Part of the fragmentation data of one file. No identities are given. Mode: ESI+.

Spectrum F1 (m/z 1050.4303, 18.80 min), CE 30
70.066; 104
86.097; 117
102.055; 46
187.144; 760
197.129; 84
215.139; 999
216.143; 71
243.134; 68
326.171; 46
344.182; 694
345.185; 79
385.135; 63
471.183; 185
664.256; 55

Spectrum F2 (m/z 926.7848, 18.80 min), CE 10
166.053; 259
173.129; 61
201.124; 201
272.161; 302
273.164; 34
294.112; 170
441.180; 92
471.183; 32
542.228; 121
836.400; 80
836.734; 106
837.069; 76
860.413; 44
926.784; 999

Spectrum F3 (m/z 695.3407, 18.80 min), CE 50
70.065; 845
74.024; 229
84.045; 448
86.097; 537
101.071; 263
110.072; 182
120.081; 919
136.076; 265
166.054; 265
173.129; 999
201.124; 277
213.087; 384
233.129; 341
261.124; 152

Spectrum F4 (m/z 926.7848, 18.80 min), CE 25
70.066; 92
101.071; 115
120.081; 206
166.054; 715
173.129; 692
201.124; 999
233.129; 104
272.161; 250
276.102; 265
276.134; 130
277.086; 363
294.112; 301
441.181; 115
471.184; 100

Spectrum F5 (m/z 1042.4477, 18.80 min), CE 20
187.144; 131
215.139; 352
344.182; 999
345.185; 139
429.271; 113
457.266; 304
458.269; 61
471.184; 85
479.248; 71
664.257; 189
665.260; 47
686.239; 121
814.318; 116
814.820; 90

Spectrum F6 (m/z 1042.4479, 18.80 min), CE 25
70.066; 44
86.097; 45
187.144; 348
197.129; 52
215.139; 683
216.143; 49
243.134; 64
344.182; 999
345.185; 121
429.271; 70
457.266; 93
471.184; 153
664.257; 112
686.238; 120

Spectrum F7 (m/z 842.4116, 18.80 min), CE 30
74.060; 65
84.080; 57
101.071; 72
120.080; 227
129.102; 123
176.107; 45
177.102; 61
184.071; 47
187.071; 59
221.128; 999
222.132; 121
232.140; 328
249.123; 140

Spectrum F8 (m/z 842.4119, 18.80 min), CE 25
74.060; 46
120.080; 93
221.128; 999
222.132; 122
232.140; 175
249.123; 221
306.144; 46

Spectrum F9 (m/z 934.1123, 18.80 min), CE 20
166.053; 226
173.129; 376
201.124; 999
202.127; 75
233.129; 62
272.161; 473
277.085; 60
294.112; 124
843.728; 153
844.061; 232
844.395; 166
844.729; 76
867.739; 100
934.111; 153

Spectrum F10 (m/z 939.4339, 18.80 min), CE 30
70.066; 761
86.097; 106
136.076; 152
141.102; 108
166.053; 103
169.098; 101
173.129; 999
201.124; 961
202.127; 83
233.129; 504
234.132; 69
261.124; 255
272.161; 131
332.161; 155

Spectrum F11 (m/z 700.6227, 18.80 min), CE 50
70.065; 734
74.060; 105
84.045; 102
86.097; 407
101.071; 179
102.055; 72
120.081; 186
142.123; 60
143.118; 67
155.082; 84
187.144; 999
188.148; 85
215.139; 302
446.171; 85

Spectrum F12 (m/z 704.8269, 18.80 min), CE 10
173.128; 134
201.123; 327
202.127; 29
215.139; 29
272.160; 322
273.164; 34
637.038; 53
637.289; 85
637.539; 65
637.790; 29
654.798; 44
655.049; 78
655.299; 44
704.827; 999

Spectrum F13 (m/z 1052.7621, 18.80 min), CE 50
70.060; 567
74.055; 166
84.040; 175
84.076; 626
86.092; 310
101.066; 250
112.082; 175
120.076; 999
129.098; 483
136.071; 155
176.103; 193
177.098; 141
221.124; 872
232.136; 556

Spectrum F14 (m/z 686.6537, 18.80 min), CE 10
684.651; 45
686.654; 999

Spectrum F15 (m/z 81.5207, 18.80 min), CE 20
56.965; 999

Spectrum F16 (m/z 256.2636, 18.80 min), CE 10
136.025; 6
184.075; 8
194.147; 6
198.215; 10
204.898; 9
214.918; 11
223.166; 9
232.928; 47
250.939; 28
256.263; 999

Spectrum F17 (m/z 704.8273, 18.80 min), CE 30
70.065; 639
86.097; 130
101.071; 78
136.076; 148
141.103; 117
166.053; 78
169.097; 105
173.129; 999
174.132; 77
201.124; 784
233.129; 383
261.124; 177
272.161; 142
332.160; 96

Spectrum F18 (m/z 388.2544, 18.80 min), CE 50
56.963; 117
89.059; 999
133.085; 77
176.938; 69
224.974; 130
234.959; 100
252.969; 357
270.980; 280
278.948; 76
284.984; 170
285.992; 127
296.959; 280
302.993; 108
314.970; 92

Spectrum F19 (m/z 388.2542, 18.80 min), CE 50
56.963; 86
80.946; 90
84.958; 149
89.058; 999
138.993; 82
157.064; 144
176.937; 76
204.932; 96
222.943; 65
252.969; 104
265.848; 60
270.979; 61
280.813; 97
310.846; 61

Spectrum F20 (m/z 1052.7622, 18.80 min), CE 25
120.076; 44
221.124; 999
222.128; 118
232.136; 540
249.119; 364
250.123; 51
306.141; 105
393.173; 46
1052.762; 120

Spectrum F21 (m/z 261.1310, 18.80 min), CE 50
56.964; 999
84.959; 604
91.054; 166
93.057; 449
98.975; 190
106.064; 143
111.891; 188
115.054; 201
116.985; 155
129.902; 253
147.912; 210
165.923; 205
238.055; 148
261.131; 264

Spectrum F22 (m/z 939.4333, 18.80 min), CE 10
201.123; 21
272.160; 18
849.051; 8
849.380; 20
939.433; 999

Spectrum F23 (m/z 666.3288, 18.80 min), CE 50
69.070; 83
70.065; 411
84.080; 104
86.096; 999
88.039; 145
91.054; 106
110.023; 205
110.071; 147
119.049; 90
129.102; 188
136.075; 594
156.029; 93
173.128; 623
201.123; 105

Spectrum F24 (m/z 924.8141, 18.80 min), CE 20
70.065; 49
86.096; 98
175.119; 55
272.172; 999
273.175; 122
327.214; 754
328.217; 97
371.240; 498
372.244; 83
541.346; 196
604.851; 71
669.406; 70
782.488; 52
911.529; 51

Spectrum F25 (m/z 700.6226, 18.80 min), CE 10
133.061; 40
187.144; 218
215.139; 584
216.143; 49
344.181; 194
345.185; 29
429.271; 39
457.265; 359
458.268; 76
587.214; 36
700.622; 999

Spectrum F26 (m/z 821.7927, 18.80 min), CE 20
274.089; 845
292.100; 276
672.943; 426
673.143; 852
673.344; 796
673.544; 523
673.745; 249
705.354; 511
705.554; 957
705.754; 999
705.955; 668
706.155; 367
790.408; 317
790.659; 290

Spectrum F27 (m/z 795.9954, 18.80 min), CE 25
70.065; 371
72.081; 86
110.071; 169
263.139; 879
264.143; 117
432.689; 80
538.730; 84
588.266; 196
588.768; 155
792.790; 100
792.991; 148
793.189; 149
793.394; 67
795.995; 999

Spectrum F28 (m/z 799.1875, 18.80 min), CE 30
70.065; 999
72.081; 244
86.096; 126
110.071; 166
155.081; 49
263.139; 411
264.142; 55
283.140; 59
310.140; 63
311.135; 102
367.140; 47
440.674; 283
441.176; 145
546.714; 56

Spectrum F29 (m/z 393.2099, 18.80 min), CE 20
227.971; 19
303.017; 16
322.253; 23
324.913; 15
328.996; 81
329.138; 18
329.890; 31
347.007; 138
347.150; 15
347.901; 98
348.012; 19
351.964; 63
375.049; 27
393.210; 999

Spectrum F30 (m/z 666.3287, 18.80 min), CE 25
70.065; 123
86.096; 999
88.039; 76
110.023; 50
136.075; 481
156.029; 168
173.055; 271
173.128; 223
191.066; 788
201.123; 146
229.118; 152
304.150; 51
424.200; 124
424.702; 54

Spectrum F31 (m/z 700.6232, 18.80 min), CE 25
86.097; 88
101.071; 45
133.061; 66
187.144; 999
188.148; 85
197.129; 47
215.139; 678
216.143; 69
243.134; 72
344.182; 567
345.185; 87
457.265; 61
471.183; 150

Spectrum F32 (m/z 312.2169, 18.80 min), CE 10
91.054; 12
230.890; 28
247.903; 9
247.929; 10
248.900; 206
253.143; 15
266.911; 115
270.886; 13
270.918; 12
271.022; 11
271.916; 39
288.928; 64
289.927; 19
312.217; 999

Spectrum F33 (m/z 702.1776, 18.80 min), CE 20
74.060; 51
86.096; 44
117.065; 45
120.080; 51
136.075; 67
145.060; 58
221.128; 999
222.132; 122
232.140; 130
249.123; 330
250.127; 43
347.167; 68
460.251; 45

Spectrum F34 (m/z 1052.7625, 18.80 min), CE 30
74.060; 41
101.071; 46
120.081; 129
221.128; 999
222.132; 117
232.140; 484
249.123; 180
306.144; 87

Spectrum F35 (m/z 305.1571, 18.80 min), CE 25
305.157; 999

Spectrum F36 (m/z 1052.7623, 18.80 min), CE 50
70.065; 639
74.060; 151
84.045; 184
84.081; 652
86.097; 311
101.071; 207
112.087; 146
120.081; 999
129.102; 483
136.076; 164
176.107; 185
183.149; 133
221.129; 684
232.141; 461

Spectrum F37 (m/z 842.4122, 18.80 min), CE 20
120.081; 41
221.128; 999
222.132; 124
232.140; 121
249.123; 352
250.127; 48
306.145; 57

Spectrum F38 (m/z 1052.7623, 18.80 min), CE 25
120.081; 59
221.128; 999
222.132; 120
232.140; 432
249.123; 252
306.145; 85

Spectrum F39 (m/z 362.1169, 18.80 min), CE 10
361.274; 5
362.117; 999

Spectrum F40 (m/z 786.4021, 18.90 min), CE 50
70.064; 999
72.079; 94
86.095; 124
110.070; 487
115.085; 57
120.079; 54
155.080; 86
184.072; 67
235.107; 70
263.138; 99
287.149; 47
310.139; 62

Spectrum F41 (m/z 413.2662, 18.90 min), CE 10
148.381; 14
148.398; 14
148.411; 11
413.266; 999

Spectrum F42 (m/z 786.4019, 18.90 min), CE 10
786.401; 559
786.652; 999

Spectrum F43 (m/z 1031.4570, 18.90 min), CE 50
70.066; 999
86.097; 152
101.071; 77
120.081; 334
155.082; 78
167.082; 59
185.092; 94
187.145; 596
212.103; 167
213.087; 116
215.139; 167
270.109; 60
295.141; 61
385.136; 66

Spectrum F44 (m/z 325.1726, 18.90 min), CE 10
324.161; 7
324.663; 5
325.173; 999

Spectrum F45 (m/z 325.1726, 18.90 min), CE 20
284.295; 7
325.173; 999

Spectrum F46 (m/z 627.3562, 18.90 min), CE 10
626.412; 7
627.356; 999

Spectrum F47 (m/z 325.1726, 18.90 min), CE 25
179.001; 10
197.012; 5
284.295; 20
301.987; 6
325.173; 999

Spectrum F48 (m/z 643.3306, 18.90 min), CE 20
643.329; 999

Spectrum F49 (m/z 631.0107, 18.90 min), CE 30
84.042; 68
86.094; 504
102.052; 176
143.116; 999
147.111; 88
171.111; 396
241.080; 123
242.148; 91
259.091; 128
370.123; 81
388.134; 66
546.824; 121
602.342; 98
610.853; 69

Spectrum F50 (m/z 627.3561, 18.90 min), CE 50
59.048; 8
111.040; 8
627.356; 999

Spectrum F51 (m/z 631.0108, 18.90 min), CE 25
86.095; 270
102.054; 121
143.117; 999
144.120; 64
147.111; 51
171.111; 450
241.081; 81
242.149; 41
259.091; 94
300.154; 70
370.124; 61
546.824; 103
547.326; 42
610.854; 67

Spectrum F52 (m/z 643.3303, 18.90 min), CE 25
643.330; 999

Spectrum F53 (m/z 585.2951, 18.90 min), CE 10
585.295; 999

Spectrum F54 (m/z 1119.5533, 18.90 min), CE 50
70.029; 160
70.065; 999
72.081; 282
86.096; 219
87.055; 248
171.113; 156
175.119; 254
181.097; 312
184.072; 231
195.040; 187
199.108; 196
202.082; 184
212.066; 288
255.145; 191

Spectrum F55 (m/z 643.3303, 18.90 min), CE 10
643.330; 999

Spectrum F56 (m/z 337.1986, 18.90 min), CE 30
80.947; 23
81.069; 7
84.959; 16
95.085; 7
223.094; 9
229.942; 10
232.928; 12
250.939; 9
251.125; 63
266.190; 11
337.198; 999

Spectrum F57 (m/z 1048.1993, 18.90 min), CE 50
70.061; 830
83.056; 84
86.092; 102
93.040; 65
110.067; 999
112.082; 76
115.082; 90
120.076; 82
155.077; 143
213.083; 60
235.104; 112
263.135; 69
287.147; 79
310.136; 121

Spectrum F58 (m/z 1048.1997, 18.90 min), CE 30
70.061; 277
110.067; 999
235.115; 132
263.135; 690
264.139; 105
301.126; 99
364.174; 79
382.184; 219
400.195; 224
419.201; 160
837.435; 81
860.781; 90
861.115; 148
861.450; 103

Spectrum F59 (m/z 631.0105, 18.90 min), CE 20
86.094; 119
143.116; 999
171.111; 895
300.154; 186
546.824; 187
568.305; 146
568.639; 119
574.308; 162
574.643; 166
610.853; 217
611.354; 143
625.007; 120
625.341; 140
631.010; 289

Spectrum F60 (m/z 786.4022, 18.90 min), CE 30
70.062; 752
72.078; 172
110.068; 385
263.137; 999
264.140; 150
310.138; 87
421.699; 94
464.212; 90
527.739; 216
528.241; 117
577.273; 166
577.775; 110
763.925; 105
764.426; 90

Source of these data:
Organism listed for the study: Homo sapiens
Title: Recurrent unidentified spectra of human plasma (consensus spectra)
